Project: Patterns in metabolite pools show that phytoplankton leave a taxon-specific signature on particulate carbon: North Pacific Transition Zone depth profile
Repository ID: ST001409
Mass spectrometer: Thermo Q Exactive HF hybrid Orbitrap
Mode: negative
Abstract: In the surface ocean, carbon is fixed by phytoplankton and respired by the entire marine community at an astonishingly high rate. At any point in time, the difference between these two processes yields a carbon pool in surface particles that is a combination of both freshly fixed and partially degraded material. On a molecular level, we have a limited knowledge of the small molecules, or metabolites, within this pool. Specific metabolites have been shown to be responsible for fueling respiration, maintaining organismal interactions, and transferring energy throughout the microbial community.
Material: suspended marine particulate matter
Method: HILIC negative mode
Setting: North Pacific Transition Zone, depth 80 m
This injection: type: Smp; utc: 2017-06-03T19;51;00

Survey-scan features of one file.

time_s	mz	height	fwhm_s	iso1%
436	126.986	1.7e5	7	-
437	102.055	1.4e5	23	-
437	140.071	9.6e4	8	-
437	86.024	2.1e5	53	-
437	60.979	1.9e5	14	-
437	92.024	1.4e5	4	-
438	187.061	8.9e4	12	-
440	169.098	3.5e5	108	-
440	127.896	1.4e5	33	-
441	61.027	3.9e5	14	-
441	151.062	2.6e5	13	-
441	249.970	1.4e5	8	-
441	119.034	9.4e4	13	-
442	61.002	4.0e5	11	-
442	157.015	1.8e5	54	-
442	72.992	1.5e5	21	-
443	216.830	1.2e5	20	-
443	171.066	9.1e4	14	-
444	76.969	2.9e5	133	-
444	61.009	2.0e5	25	-
445	116.071	3.6e5	15	-
445	61.027	3.5e5	7	-
445	81.045	1.7e5	35	-
445	96.976	1.4e5	50	-
445	184.109	1.4e5	11	-
445	129.055	1.7e5	30	-
447	227.536	2.3e5	17	-
447	115.003	1.3e5	8	-
447	194.868	8.0e4	6	-
448	140.071	1.3e5	16	-
449	213.073	1.3e5	35	-
449	207.865	1.1e5	11	-
450	64.000	1.6e5	14	-
450	158.008	1.4e5	31	-
451	125.899	3.8e5	55	-
451	164.035	1.3e5	16	-
452	249.970	1.3e5	4	-
454	214.833	3.7e5	47	-
454	212.835	2.9e5	63	-
454	203.869	2.8e5	30	-
455	226.054	1.4e5	18	-
455	60.956	3.6e5	16	-
455	238.109	1.4e5	15	-
456	216.830	1.4e5	13	-
456	98.024	1.2e5	24	-
457	157.050	1.7e5	12	-
457	110.035	8.5e4	6	-
459	227.536	1.6e5	6	-
461	61.036	3.5e5	50	-
461	105.935	2.6e5	46	-
461	60.975	2.1e5	8	-
462	100.039	1.2e5	16	-
462	112.998	1.1e5	12	-
464	348.870	2.8e5	37	-
464	95.979	2.4e5	92	-
465	268.072	3.6e5	41	-
465	560.877	2.8e5	26	-
465	562.875	1.8e5	16	-
468	145.051	3.9e5	6	-
468	120.056	3.1e5	6	-
468	157.051	2.3e5	8	-
468	118.040	1.7e5	6	-
468	159.067	1.4e5	7	-
469	238.109	1.1e5	9	-
470	101.023	1.6e5	29	-
470	91.039	1.6e5	117	-
470	92.024	1.6e5	9	-
470	167.053	1.4e5	25	-
473	102.055	1.8e5	27	-
474	61.009	2.1e5	9	-
474	132.983	1.9e5	27	-
474	107.933	1.1e5	9	-
475	60.974	2.2e5	33	-
475	227.536	1.8e5	14	-
475	206.047	1.5e5	8	-
475	137.940	1.5e5	17	-
476	82.029	2.6e5	25	-
476	95.024	1.3e5	7	-
476	100.039	1.1e5	8	-
476	210.059	1.1e5	7	-
476	123.055	2.0e5	25	-
476	121.051	1.5e5	10	-
476	129.091	1.4e5	37	-
477	84.008	3.4e5	55	-
477	127.896	1.3e5	8	-
477	140.071	1.1e5	17	-
479	136.040	2.1e5	14	-
481	81.045	1.4e5	16	-
482	184.007	1.1e5	5	-
483	110.035	1.4e5	7	-
483	100.039	9.0e4	10	-
484	120.056	2.6e5	7	-
484	259.732	1.3e5	5	-
484	266.741	1.0e5	7	-
486	87.044	4.0e5	69	-
486	98.024	9.4e4	8	-
487	180.827	2.9e5	9	-
487	256.785	2.7e5	15	-
487	61.004	2.7e5	12	-
488	61.027	3.2e5	22	-
488	260.781	3.1e5	14	-
488	60.979	2.2e5	25	-
488	252.885	1.1e5	13	-
489	226.054	1.4e5	26	-
489	199.170	1.2e5	10	-
491	313.696	2.1e5	13	-
493	61.027	3.2e5	22	-
493	221.896	1.9e5	25	-
493	138.019	1.0e5	15	-
494	143.034	1.2e5	5	-
495	311.698	2.2e5	10	-
495	98.024	1.3e5	8	-
495	145.051	3.9e5	6	-
495	157.051	2.3e5	5	-
495	124.051	2.2e5	18	-
495	134.035	2.2e5	8	-
495	118.040	2.0e5	9	-
495	171.066	1.9e5	10	-
495	95.024	1.7e5	11	-
495	129.055	1.5e5	39	-
496	68.013	2.8e5	7	-
496	120.056	2.3e5	8	-
496	136.051	1.5e5	13	-
496	117.018	1.4e5	7	-
497	61.009	2.0e5	33	-
497	129.091	1.0e5	5	-
498	92.024	3.4e5	10	-
498	60.974	2.3e5	9	-
498	227.535	2.3e5	13	-
498	110.035	1.8e5	7	-
498	131.035	1.6e5	6	-
500	82.029	2.1e5	7	-
500	157.015	1.5e5	25	-
501	227.532	2.6e5	66	-
502	160.842	3.5e5	50	-
502	78.881	1.9e5	9	-
504	263.740	3.1e5	44	-
504	268.733	1.2e5	7	-
505	91.039	1.3e5	5	-
505	96.976	1.2e5	6	-
508	85.028	1.7e5	16	-
509	158.844	2.1e5	37	-
509	170.996	1.3e5	11	-
510	80.877	2.3e5	28	-
510	78.881	2.2e5	8	-
510	141.922	2.1e5	31	-
510	138.907	1.8e5	17	-
511	249.971	1.5e5	63	-
511	301.889	1.5e5	8	-
512	177.869	2.4e5	25	-
512	136.909	1.7e5	19	-
512	101.035	1.5e5	13	-
512	137.940	1.1e5	12	-
513	157.015	1.5e5	13	-
513	175.871	1.2e5	19	-
513	240.752	1.2e5	5	-
514	256.237	1.6e5	21	-
515	162.840	1.9e5	51	-
516	94.913	2.9e5	25	-
516	96.911	2.8e5	32	-
516	134.035	2.3e5	7	-
516	118.040	1.7e5	8	-
516	179.867	1.3e5	16	-
516	157.050	1.3e5	16	-
516	80.929	2.1e5	32	-
516	129.091	1.3e5	15	-
516	101.023	1.3e5	7	-
517	80.902	2.2e5	29	-
517	78.905	1.9e5	32	-
517	155.001	1.6e5	9	-
519	115.039	2.0e5	88	-
519	60.974	1.8e5	21	-
519	88.003	1.6e5	30	-
520	89.023	2.0e5	17	-
520	61.005	1.9e5	12	-
522	91.039	1.1e5	12	-
523	145.051	2.1e5	8	-
523	68.013	1.8e5	8	-
523	200.823	1.6e5	29	-
524	265.738	3.4e5	38	-
524	61.027	3.1e5	21	-
525	261.742	1.5e5	16	-
525	100.960	1.1e5	7	-
526	143.920	1.8e5	8	-
526	101.035	1.1e5	13	-
527	61.036	2.6e5	27	-
527	303.887	1.7e5	30	-
527	128.034	4.0e5	11	-
529	75.994	3.1e5	56	-
529	304.681	1.3e5	14	-
529	301.889	1.2e5	7	-
530	307.678	4.2e5	60	-
530	227.534	2.4e5	15	-
531	268.733	1.3e5	13	-
531	100.039	1.2e5	14	-
532	102.988	3.2e5	33	-
532	226.054	1.2e5	35	-
533	311.698	2.2e5	7	-
533	129.091	1.4e5	28	-
534	313.696	1.6e5	12	-
534	131.036	1.1e5	6	-
535	258.783	3.9e5	11	-
535	260.781	2.2e5	15	-
535	221.896	1.3e5	21	-
536	256.785	1.6e5	19	-
536	266.742	7.6e4	10	-
537	180.826	3.8e5	11	-
537	82.040	2.3e5	8	-
537	86.024	2.1e5	11	-
537	100.985	1.5e5	42	-
537	95.024	1.4e5	4	-
537	110.035	1.3e5	8	-
537	96.976	1.2e5	15	-
537	91.039	9.6e4	8	-
537	101.023	9.3e4	5	-
537	339.905	3.5e5	11	-
537	184.823	3.5e5	11	-
537	256.086	3.2e5	48	-
537	116.928	1.1e5	25	-
538	72.992	1.1e5	14	-
538	117.018	9.2e4	27	-
538	256.237	9.0e4	20	-
539	112.998	1.3e5	90	-
540	132.984	3.0e5	28	-
540	212.835	1.7e5	7	-
540	153.066	1.6e5	14	-
540	158.008	1.2e5	19	-
540	138.019	7.7e4	12	-
541	61.027	3.3e5	25	-
541	157.015	1.5e5	44	-
541	98.024	1.4e5	31	-
542	76.990	3.5e5	67	-
542	90.970	3.3e5	59	-
542	255.736	3.2e5	10	-
542	119.034	2.0e5	9	-
542	214.833	1.6e5	11	-
542	101.035	1.1e5	40	-
542	350.868	1.1e5	9	-
542	133.051	9.9e4	14	-
543	91.029	3.3e5	8	-
543	61.003	3.0e5	14	-
543	120.056	2.0e5	7	-
543	130.040	1.2e5	14	-
543	157.051	1.2e5	20	-
544	261.730	3.8e5	7	-
544	60.957	3.0e5	33	-
544	134.035	2.2e5	22	-
544	137.940	1.1e5	33	-
544	134.981	9.4e4	32	-
544	129.055	8.4e4	6	-
545	82.029	2.1e5	26	-
545	61.010	1.4e5	7	-
545	110.035	1.2e5	12	-
545	96.976	1.1e5	5	-
546	131.035	1.7e5	7	-
546	123.056	1.6e5	35	-
546	171.067	1.6e5	12	-
546	223.798	1.2e5	9	-
546	60.974	1.5e5	18	-
546	121.099	1.0e5	11	-
547	211.786	4.1e5	9	-
547	143.034	1.0e5	22	-
547	239.140	8.3e4	9	-
548	180.813	3.9e5	16	-
548	101.023	1.7e5	14	-
548	107.043	1.7e5	25	-
549	61.004	1.8e5	10	-
549	88.003	1.7e5	26	-
549	117.040	1.1e5	14	-
550	127.896	1.8e5	18	-
550	91.039	1.0e5	8	-
550	100.960	8.3e4	7	-
551	217.779	1.8e5	12	-
551	61.037	1.5e5	15	-
552	227.529	1.5e5	15	-
552	81.045	1.1e5	15	-
552	184.007	9.1e4	9	-
553	124.051	1.3e5	36	-
554	136.891	2.9e5	35	-
554	169.098	1.4e5	17	-
554	167.054	8.4e4	14	-
554	74.961	7.6e4	8	-
555	61.036	2.1e5	11	-
555	138.875	1.0e5	16	-
556	118.040	1.6e5	18	-
556	159.067	1.3e5	14	-
556	105.045	1.3e5	8	-
556	286.038	1.3e5	29	-
557	136.051	1.9e5	19	-
557	61.010	1.4e5	19	-
557	136.877	1.2e5	13	-
557	137.035	8.4e4	10	-
557	117.040	7.5e4	8	-
557	128.034	6.9e4	7	-
558	173.828	2.2e5	27	-
558	60.974	1.3e5	26	-
558	165.019	1.0e5	32	-
558	158.008	7.3e4	24	-
559	152.947	8.6e4	27	-
560	108.937	1.1e5	36	-
560	135.894	8.2e4	35	-
561	82.040	1.4e5	17	-
561	110.035	1.3e5	21	-
561	96.911	7.2e4	9	-
562	61.018	2.3e5	7	-
562	60.974	1.3e5	10	-
563	68.013	1.8e5	15	-
563	123.055	1.2e5	17	-
563	114.019	1.1e5	17	-
563	122.035	1.1e5	13	-
563	61.005	9.5e4	10	-
564	129.091	8.9e4	25	-
566	157.908	3.3e5	54	-
566	257.940	2.7e5	7	-
566	159.905	1.2e5	14	-
566	249.971	1.1e5	37	-
566	128.034	4.6e4	7	-
567	122.951	6.0e4	31	-
568	61.027	2.2e5	29	-
568	129.055	8.5e4	34	-
568	74.961	8.0e4	16	-
569	204.849	8.0e4	25	-
570	61.002	1.6e5	7	-
571	208.935	1.1e5	33	-
571	102.055	9.1e4	16	-
571	306.001	7.2e4	29	-
571	138.019	7.1e4	21	-
571	197.068	6.2e4	8	-
572	198.799	9.4e4	37	-
572	208.843	9.0e4	21	-
572	162.842	6.7e4	5	-
573	155.910	4.1e5	61	-
573	224.812	1.9e5	19	-
573	215.033	1.0e5	15	-
573	137.035	8.3e4	8	-
573	95.024	7.8e4	23	-
573	189.078	6.1e4	20	-
573	96.920	5.6e4	16	-
573	119.034	5.0e4	16	-
573	197.808	4.8e4	14	-
574	134.035	1.8e5	23	-
574	159.067	1.7e5	20	-
574	186.078	1.4e5	6	-
574	158.908	4.7e4	7	-
575	94.956	3.7e5	60	-
576	60.870	3.1e5	8	-
576	206.846	1.4e5	22	-
576	222.815	9.4e4	23	-
577	228.806	7.7e4	19	-
577	226.809	1.4e5	20	-
577	96.953	6.4e4	9	-
577	225.813	5.7e4	7	-
578	138.859	1.9e5	63	-
578	60.974	9.9e4	7	-
578	61.010	8.2e4	15	-
578	304.004	8.0e4	18	-
578	128.035	4.6e4	5	-
579	93.960	1.5e5	61	-
579	186.882	1.3e5	48	-
579	61.004	1.1e5	6	-
579	117.018	7.1e4	17	-
579	212.862	6.8e4	40	-
580	116.024	7.2e4	12	-
580	172.911	6.1e4	35	-
580	137.035	5.8e4	15	-
581	120.954	1.4e5	44	-
581	190.877	9.3e4	29	-
582	138.019	6.4e4	29	-
582	226.054	5.1e4	10	-
583	170.913	1.3e5	61	-
583	173.083	9.4e4	10	-
583	82.029	9.1e4	22	-
583	198.078	8.5e4	12	-
583	119.024	7.6e4	12	-
583	144.056	5.3e4	10	-
583	149.046	5.1e4	26	-
583	114.019	4.4e4	26	-
583	169.917	4.2e4	16	-
584	61.027	1.1e5	32	-
584	227.529	1.0e5	35	-
584	172.062	7.5e4	12	-
584	96.921	6.1e4	7	-
584	304.016	4.3e4	7	-
585	214.859	8.6e4	64	-
585	96.953	7.1e4	11	-
585	95.957	6.2e4	23	-
586	197.068	5.8e4	8	-
587	68.013	1.6e5	10	-
587	163.062	1.4e5	22	-
587	65.013	1.4e5	13	-
587	147.067	1.1e5	18	-
587	173.046	7.7e4	18	-
587	216.856	4.3e4	6	-
588	145.051	3.5e5	5	-
588	196.801	3.2e5	93	-
588	92.024	2.2e5	6	-
588	120.056	2.0e5	5	-
588	131.035	1.9e5	5	-
588	130.040	1.8e5	6	-
588	121.051	1.5e5	15	-
